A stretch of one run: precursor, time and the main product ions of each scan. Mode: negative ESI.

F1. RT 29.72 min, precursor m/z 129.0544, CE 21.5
mz <- c(61.987, 85.028, 101.023)
intensity <- c(385, 999, 303)

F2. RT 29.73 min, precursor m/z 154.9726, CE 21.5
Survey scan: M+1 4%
mz <- c(58.990, 60.986, 68.994, 101.037, 111.044, 111.080, 112.984, 154.973)
intensity <- c(97, 279, 178, 22, 23, 30, 999, 25)

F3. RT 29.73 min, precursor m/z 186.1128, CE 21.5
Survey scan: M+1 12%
mz <- c(112.984, 118.916, 125.096, 135.100, 139.888, 142.897, 158.892, 169.086, 186.113)
intensity <- c(28, 21, 604, 18, 22, 80, 147, 33, 999)

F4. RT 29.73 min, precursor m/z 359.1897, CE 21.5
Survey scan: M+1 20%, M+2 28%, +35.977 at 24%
mz <- c(112.984, 206.130, 233.166, 236.275, 284.347, 295.182)
intensity <- c(338, 204, 999, 205, 243, 368)

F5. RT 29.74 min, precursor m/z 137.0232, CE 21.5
mz <- c(58.905, 93.033, 93.044, 108.020, 137.023)
intensity <- c(70, 877, 194, 166, 999)

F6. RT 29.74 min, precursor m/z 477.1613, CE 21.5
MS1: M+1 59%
mz <- c(70.020, 160.010, 262.751, 343.176, 387.165)
intensity <- c(411, 40, 42, 999, 59)

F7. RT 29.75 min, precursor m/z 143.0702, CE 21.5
mz <- c(61.987, 67.998, 72.893, 74.102, 99.044, 118.135)
intensity <- c(999, 626, 690, 688, 668, 783)

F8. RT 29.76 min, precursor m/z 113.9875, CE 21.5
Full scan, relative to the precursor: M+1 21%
mz <- c(57.033, 59.049, 68.994, 69.058, 69.998, 70.028, 97.930, 113.987)
intensity <- c(27, 61, 999, 459, 846, 20, 31, 175)

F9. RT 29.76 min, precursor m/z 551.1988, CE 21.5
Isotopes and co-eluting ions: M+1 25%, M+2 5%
mz <- c(68.994, 112.984)
intensity <- c(109, 999)

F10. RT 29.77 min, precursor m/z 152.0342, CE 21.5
mz <- c(81.033, 108.044, 109.028, 122.036, 152.034)
intensity <- c(29, 43, 45, 41, 999)

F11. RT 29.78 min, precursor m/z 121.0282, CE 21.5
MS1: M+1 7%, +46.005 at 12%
mz <- c(61.987, 70.890, 78.004, 94.028, 121.028)
intensity <- c(18, 108, 13, 30, 999)

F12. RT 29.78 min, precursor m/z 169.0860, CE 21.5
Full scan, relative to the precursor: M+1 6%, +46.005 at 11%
mz <- c(71.049, 97.065, 123.080, 125.059, 125.096, 134.864, 134.893, 169.086)
intensity <- c(77, 55, 26, 75, 999, 57, 43, 364)

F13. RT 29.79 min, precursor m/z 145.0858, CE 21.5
mz <- c(83.049, 99.080, 99.924, 100.932, 101.059, 101.932, 115.919, 116.920, 116.927, 145.086)
intensity <- c(283, 163, 64, 394, 303, 34, 999, 126, 52, 180)

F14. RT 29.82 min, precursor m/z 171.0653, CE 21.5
mz <- c(68.994, 74.960, 76.956, 83.049, 109.064, 112.984, 117.008, 127.075, 127.112, 171.065)
intensity <- c(84, 345, 525, 48, 53, 999, 56, 508, 74, 414)

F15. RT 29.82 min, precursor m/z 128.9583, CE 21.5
mz <- c(61.987, 85.028, 101.023)
intensity <- c(222, 999, 371)

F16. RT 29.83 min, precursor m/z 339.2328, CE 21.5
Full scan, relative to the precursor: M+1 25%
mz <- c(163.111, 339.233)
intensity <- c(38, 999)

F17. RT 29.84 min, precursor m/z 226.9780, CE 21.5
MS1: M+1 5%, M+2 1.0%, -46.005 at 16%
mz <- c(68.994, 112.984)
intensity <- c(79, 999)

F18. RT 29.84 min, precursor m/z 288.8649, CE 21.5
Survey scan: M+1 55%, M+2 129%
mz <- c(162.887, 256.875, 288.865)
intensity <- c(112, 999, 23)

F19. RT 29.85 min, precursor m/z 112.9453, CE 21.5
mz <- c(68.994)
intensity <- c(999)

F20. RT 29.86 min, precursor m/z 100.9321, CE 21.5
mz <- c(57.033, 100.932)
intensity <- c(23, 999)

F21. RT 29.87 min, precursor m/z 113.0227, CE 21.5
mz <- c(59.049, 68.994)
intensity <- c(20, 999)

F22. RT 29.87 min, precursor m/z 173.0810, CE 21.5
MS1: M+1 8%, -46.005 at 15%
mz <- c(59.012, 61.987, 62.005, 71.012, 71.021, 72.054, 73.028, 75.108, 76.957, 78.953, 111.080, 112.984, 127.112, 128.880, 129.091, 129.878, 135.921, 156.894, 173.081)
intensity <- c(70, 35, 23, 36, 131, 20, 24, 23, 58, 113, 577, 176, 27, 34, 73, 53, 23, 27, 999)

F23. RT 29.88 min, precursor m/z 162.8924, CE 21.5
mz <- c(118.992, 119.049, 135.008, 162.893)
intensity <- c(61, 80, 19, 999)

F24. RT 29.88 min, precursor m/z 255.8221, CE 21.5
mz <- c(70.988, 112.984, 118.923, 161.889, 211.939, 219.845, 255.822)
intensity <- c(171, 314, 32, 389, 45, 999, 131)

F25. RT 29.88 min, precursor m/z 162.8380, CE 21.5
mz <- c(118.992, 119.049, 126.052, 152.872, 162.838)
intensity <- c(73, 111, 28, 28, 999)

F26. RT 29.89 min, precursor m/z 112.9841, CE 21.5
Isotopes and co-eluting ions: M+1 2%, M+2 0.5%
mz <- c(59.049, 68.994, 112.984)
intensity <- c(22, 999, 95)

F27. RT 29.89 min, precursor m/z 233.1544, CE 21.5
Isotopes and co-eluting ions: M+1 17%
mz <- c(73.880, 83.049, 99.925, 100.924, 112.984, 117.927, 120.081, 137.002, 138.999, 144.951, 145.922, 157.884, 159.065, 159.893, 176.942, 188.942, 200.865, 200.939, 201.864, 201.940, 233.155)
intensity <- c(10, 13, 10, 11, 87, 10, 10, 17, 270, 13, 15, 21, 20, 13, 18, 61, 35, 58, 22, 69, 999)

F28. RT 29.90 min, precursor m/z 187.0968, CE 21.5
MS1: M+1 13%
mz <- c(59.012, 65.056, 67.915, 84.937, 99.924, 100.932, 111.073, 115.919, 116.927, 118.043, 125.060, 125.096, 126.099, 142.897, 142.943, 143.071, 143.898, 158.892, 159.893, 169.087, 187.097)
intensity <- c(17, 12, 10, 12, 44, 14, 11, 19, 13, 12, 19, 467, 27, 57, 13, 19, 75, 100, 130, 21, 999)

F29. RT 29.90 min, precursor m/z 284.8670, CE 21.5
mz <- c(112.984, 158.889, 252.877, 284.866)
intensity <- c(65, 101, 999, 40)

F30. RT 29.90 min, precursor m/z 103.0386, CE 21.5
mz <- c(57.033, 59.012, 59.049, 61.987, 103.039)
intensity <- c(999, 71, 307, 137, 235)

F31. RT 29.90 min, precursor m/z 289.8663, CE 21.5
mz <- c(112.984, 163.889, 257.877, 257.900, 258.877)
intensity <- c(20, 101, 999, 26, 39)

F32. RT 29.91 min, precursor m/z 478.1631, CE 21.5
mz <- c(62.074, 69.180, 96.839, 97.266, 151.505, 153.976, 344.177)
intensity <- c(35, 999, 41, 90, 38, 42, 664)

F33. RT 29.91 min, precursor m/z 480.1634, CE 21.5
mz <- c(65.963, 80.083, 345.176, 346.178)
intensity <- c(52, 42, 87, 999)

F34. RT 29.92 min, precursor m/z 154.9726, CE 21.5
mz <- c(58.990, 60.986, 68.994, 70.073, 101.037, 111.044, 111.080, 112.984, 154.973)
intensity <- c(102, 260, 183, 83, 28, 22, 33, 999, 27)

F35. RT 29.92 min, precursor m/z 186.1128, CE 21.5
mz <- c(59.012, 99.924, 112.984, 115.919, 122.112, 125.096, 127.888, 142.897, 143.070, 148.864, 158.892, 186.113)
intensity <- c(15, 26, 31, 14, 17, 560, 18, 70, 22, 19, 123, 999)

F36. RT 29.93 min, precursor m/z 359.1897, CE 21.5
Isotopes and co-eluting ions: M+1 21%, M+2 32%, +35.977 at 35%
mz <- c(70.069, 70.073, 112.984, 211.893, 233.165, 288.352, 295.181, 338.853, 340.020, 359.185)
intensity <- c(220, 999, 351, 119, 406, 107, 206, 141, 116, 200)

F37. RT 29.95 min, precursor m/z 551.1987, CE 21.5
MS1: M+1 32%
mz <- c(68.994, 70.915, 112.984)
intensity <- c(109, 27, 999)

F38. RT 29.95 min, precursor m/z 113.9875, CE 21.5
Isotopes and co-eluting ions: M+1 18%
mz <- c(57.033, 59.049, 68.994, 69.998, 97.930, 113.987)
intensity <- c(45, 61, 999, 975, 29, 188)

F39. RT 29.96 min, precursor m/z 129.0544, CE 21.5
mz <- c(61.987, 85.028, 94.055, 99.924, 101.023, 129.054)
intensity <- c(331, 999, 222, 257, 422, 672)

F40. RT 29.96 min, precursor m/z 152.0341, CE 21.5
mz <- c(108.044, 108.051, 109.028, 152.034)
intensity <- c(45, 26, 28, 999)

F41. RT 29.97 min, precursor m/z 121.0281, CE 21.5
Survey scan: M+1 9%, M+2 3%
mz <- c(69.905, 69.910, 71.033, 94.028, 98.068, 121.028)
intensity <- c(119, 57, 14, 24, 15, 999)

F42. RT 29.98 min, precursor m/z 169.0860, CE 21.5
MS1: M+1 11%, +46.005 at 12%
mz <- c(71.049, 83.048, 96.857, 97.064, 111.114, 123.080, 125.059, 125.096, 134.864, 169.086)
intensity <- c(94, 43, 26, 58, 25, 35, 81, 999, 48, 458)

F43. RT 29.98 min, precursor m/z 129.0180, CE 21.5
mz <- c(61.987, 85.028, 101.023, 118.976, 129.018)
intensity <- c(342, 999, 361, 161, 666)

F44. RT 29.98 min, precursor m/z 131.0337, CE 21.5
mz <- c(85.064, 87.044, 99.924, 102.103, 113.925, 131.034)
intensity <- c(276, 999, 117, 95, 372, 336)

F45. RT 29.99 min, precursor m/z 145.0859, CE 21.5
mz <- c(54.945, 83.049, 99.080, 99.924, 100.932, 101.059, 115.919, 116.919, 116.927, 145.086)
intensity <- c(38, 222, 162, 87, 387, 344, 999, 125, 75, 231)

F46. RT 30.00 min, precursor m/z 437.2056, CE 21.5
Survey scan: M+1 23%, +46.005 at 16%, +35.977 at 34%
mz <- c(68.994, 112.984, 234.238)
intensity <- c(96, 999, 22)

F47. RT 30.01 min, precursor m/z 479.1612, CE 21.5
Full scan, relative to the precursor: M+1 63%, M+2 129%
mz <- c(89.023, 258.954, 345.176, 358.773)
intensity <- c(34, 28, 999, 29)

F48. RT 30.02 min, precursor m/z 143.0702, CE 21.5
mz <- c(57.071, 99.044, 123.124, 143.071)
intensity <- c(373, 420, 361, 999)

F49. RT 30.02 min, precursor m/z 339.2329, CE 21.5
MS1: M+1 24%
mz <- c(163.111, 339.233)
intensity <- c(37, 999)

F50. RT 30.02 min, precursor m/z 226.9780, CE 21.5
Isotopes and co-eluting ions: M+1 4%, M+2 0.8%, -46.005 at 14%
mz <- c(68.994, 112.984)
intensity <- c(75, 999)

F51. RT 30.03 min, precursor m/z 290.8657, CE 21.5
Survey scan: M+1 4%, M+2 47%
mz <- c(164.888, 258.847, 258.876, 290.865)
intensity <- c(99, 24, 999, 40)

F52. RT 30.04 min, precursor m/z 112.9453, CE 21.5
mz <- c(59.049, 68.994)
intensity <- c(23, 999)

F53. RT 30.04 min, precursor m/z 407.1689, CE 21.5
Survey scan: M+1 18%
mz <- c(68.994, 112.984, 140.076)
intensity <- c(80, 999, 41)

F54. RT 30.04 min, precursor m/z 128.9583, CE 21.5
mz <- c(59.042, 61.987, 78.086, 85.028, 90.074, 90.080, 101.023)
intensity <- c(175, 249, 183, 999, 195, 182, 278)

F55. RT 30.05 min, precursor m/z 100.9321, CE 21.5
mz <- c(99.924, 100.924, 100.932, 100.945, 101.023)
intensity <- c(430, 594, 999, 452, 30)

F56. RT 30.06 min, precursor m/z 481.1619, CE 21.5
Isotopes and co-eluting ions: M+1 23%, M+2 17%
mz <- c(59.012, 154.972, 212.911, 234.045, 347.177, 391.167, 409.315)
intensity <- c(33, 27, 26, 21, 999, 27, 25)

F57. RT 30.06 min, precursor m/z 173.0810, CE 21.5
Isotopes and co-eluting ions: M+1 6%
mz <- c(59.012, 61.986, 68.994, 76.957, 78.953, 103.004, 111.080, 112.984, 115.920, 116.927, 127.112, 129.054, 129.091, 129.878, 173.081)
intensity <- c(68, 27, 25, 67, 88, 24, 584, 211, 24, 24, 50, 57, 90, 59, 999)

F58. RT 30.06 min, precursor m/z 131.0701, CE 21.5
mz <- c(53.035, 59.012, 70.987, 70.991, 85.064, 87.044, 99.924, 113.023, 113.925, 114.089, 131.070)
intensity <- c(136, 147, 436, 267, 442, 999, 218, 198, 215, 123, 663)

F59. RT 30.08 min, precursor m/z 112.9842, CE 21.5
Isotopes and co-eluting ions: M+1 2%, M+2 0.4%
mz <- c(59.049, 68.994, 112.984)
intensity <- c(25, 999, 102)

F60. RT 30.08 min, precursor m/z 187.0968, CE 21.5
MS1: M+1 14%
mz <- c(59.012, 99.924, 115.039, 115.919, 116.927, 125.060, 125.096, 126.099, 142.897, 143.070, 143.107, 143.898, 158.892, 159.893, 169.086, 187.097)
intensity <- c(38, 35, 11, 38, 22, 17, 511, 28, 84, 29, 28, 83, 101, 147, 22, 999)

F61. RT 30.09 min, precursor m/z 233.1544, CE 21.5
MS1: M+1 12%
mz <- c(63.942, 83.049, 89.890, 100.030, 100.924, 101.932, 112.984, 116.919, 137.003, 138.999, 157.884, 158.893, 159.065, 159.893, 176.942, 188.943, 189.940, 200.866, 200.939, 201.865, 201.940, 233.155)
intensity <- c(10, 22, 9, 9, 16, 13, 86, 20, 24, 296, 12, 20, 23, 13, 19, 58, 12, 28, 63, 21, 84, 999)

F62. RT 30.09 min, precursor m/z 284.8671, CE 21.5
mz <- c(112.984, 158.890, 252.877, 284.867)
intensity <- c(94, 71, 999, 23)

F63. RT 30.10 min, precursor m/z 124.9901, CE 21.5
mz <- c(77.025, 96.959, 124.990)
intensity <- c(109, 999, 879)

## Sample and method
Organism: Solanum lycopersicum
Instrument: Thermo Q Exactive Plus Orbitrap
Study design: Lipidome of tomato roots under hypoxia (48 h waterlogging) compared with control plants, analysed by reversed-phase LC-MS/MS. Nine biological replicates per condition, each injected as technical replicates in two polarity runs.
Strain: Moneymaker
Extract: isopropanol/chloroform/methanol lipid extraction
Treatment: hypoxia (48 h waterlogging)
Method: C30 reversed phase, negative mode
Material: roots
Dataset: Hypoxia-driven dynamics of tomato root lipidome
